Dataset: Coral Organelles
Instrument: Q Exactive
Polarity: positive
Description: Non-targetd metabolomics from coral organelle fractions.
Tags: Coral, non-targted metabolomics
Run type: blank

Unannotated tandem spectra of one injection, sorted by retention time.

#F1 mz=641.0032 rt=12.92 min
208.965 11
265.924 12
475.993 13
539.151 15
559.006 13
565.576 17
578.689 11
582.019 18
600.679 12
602.018 100
622.036 16
641.001 15

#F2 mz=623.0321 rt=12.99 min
289.943 7
331.954 12
351.960 10
393.969 23
413.978 14
415.971 14
455.986 20
457.982 6
475.993 22
477.989 37
540.005 100
541.009 13
558.016 31
623.032 91

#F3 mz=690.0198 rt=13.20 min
332.932 7
455.984 9
475.993 7
477.987 16
520.010 15
540.006 40
582.024 18
602.021 100
603.024 18
613.923 7
622.023 15
638.985 13
648.990 15
675.963 11

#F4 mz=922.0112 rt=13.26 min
166.950 2
281.928 2
315.871 2
474.374 3
565.954 2
602.032 3
622.018 11
644.000 2
677.980 3
678.957 4
789.921 2
790.005 3
922.012 100

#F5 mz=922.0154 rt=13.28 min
97.994 3
220.885 2
301.143 5
483.114 3
509.879 2
576.475 2
622.032 6
623.304 2
677.986 2
805.066 3
922.015 100

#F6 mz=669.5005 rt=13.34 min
475.993 5
540.005 16
558.014 6
602.026 14
603.020 5
622.029 100
623.023 22
624.027 5
638.910 5

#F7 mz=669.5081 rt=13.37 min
475.999 5
540.011 12
558.013 6
602.010 12
622.028 100
623.023 16
624.026 6

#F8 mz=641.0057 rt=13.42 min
305.273 15
359.167 16
409.806 13
533.876 11
539.997 25
564.048 11
582.007 15
601.910 11
601.944 25
602.023 100
602.963 13

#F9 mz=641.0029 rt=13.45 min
337.201 6
455.975 8
460.087 6
491.708 5
520.003 6
538.008 7
540.012 8
601.957 9
602.025 100
603.025 21
604.007 7
630.993 7
641.009 13

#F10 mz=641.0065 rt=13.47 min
96.087 6
213.955 5
229.976 5
430.763 4
430.800 5
455.983 9
539.957 5
540.011 7
562.010 6
582.029 7
602.020 100
603.029 28
617.881 4
641.015 9

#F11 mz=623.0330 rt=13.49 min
289.944 8
331.955 12
333.951 6
351.962 9
393.971 23
413.977 16
415.973 14
455.987 22
475.993 24
477.990 39
540.006 100
541.008 13
558.017 30
623.032 92

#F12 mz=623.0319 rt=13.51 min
289.945 7
331.953 12
351.960 8
393.968 24
413.977 17
415.973 14
455.987 19
457.982 7
475.993 24
477.988 39
540.006 100
541.010 11
558.017 32
623.031 94

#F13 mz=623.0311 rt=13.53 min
289.941 8
331.952 13
351.959 8
393.968 21
413.973 16
415.970 16
455.984 18
457.982 8
475.993 23
477.988 39
540.004 100
541.007 13
558.014 34
623.031 98

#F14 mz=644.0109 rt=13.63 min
168.002 7
190.970 7
206.968 9
289.940 7
393.988 8
520.018 7
582.012 9
582.049 10
583.020 7
602.024 100
603.023 11
622.013 9
631.009 6
644.008 54

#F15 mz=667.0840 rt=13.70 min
246.928 5
373.963 6
393.970 6
395.966 4
413.957 5
540.004 18
558.022 6
602.025 6
621.924 6
622.029 100
623.030 17

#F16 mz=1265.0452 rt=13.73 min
120.032 5
139.045 4
562.944 5
622.028 18
623.064 5
623.857 4
644.009 100
644.999 13
668.277 4

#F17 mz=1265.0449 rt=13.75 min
477.787 5
502.764 5
622.032 12
644.015 100
644.942 6
645.016 21
646.017 8
655.925 5
695.647 5
963.515 5
1261.716 5

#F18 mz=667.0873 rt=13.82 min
331.952 5
540.005 8
541.003 5
602.014 5
621.947 12
622.027 100
623.030 12

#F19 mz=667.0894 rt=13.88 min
477.999 4
539.995 4
540.029 8
541.008 4
602.004 7
621.967 11
622.028 100
623.052 12
624.031 4

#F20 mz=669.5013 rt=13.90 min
331.948 5
395.972 6
415.970 7
457.986 7
517.997 5
540.004 26
557.950 6
602.027 27
621.970 9
622.028 100
623.029 22
624.017 6
640.979 10
641.021 5

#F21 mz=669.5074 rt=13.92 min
228.964 5
335.020 5
393.977 7
455.988 9
477.990 6
478.987 8
517.992 8
540.007 16
558.023 6
602.027 14
622.024 100
623.034 29
624.027 6
641.037 6

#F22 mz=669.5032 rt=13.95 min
477.990 4
602.027 6
603.021 4
621.961 14
622.032 100
623.036 12
624.041 5

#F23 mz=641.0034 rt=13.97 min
371.979 6
445.876 5
455.980 5
520.003 5
537.997 9
539.985 10
561.996 6
570.483 8
582.022 14
583.024 8
602.027 100
603.024 22
631.514 5
637.964 5

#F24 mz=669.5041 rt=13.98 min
602.023 12
621.896 6
622.028 100
623.032 11
624.037 8
648.974 7

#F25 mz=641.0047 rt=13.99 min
481.796 4
518.011 6
582.011 8
602.023 100
603.021 10
641.004 13

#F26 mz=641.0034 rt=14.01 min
268.981 4
479.992 4
540.018 11
562.737 5
582.013 14
602.025 100
603.014 20
622.045 5
641.003 9
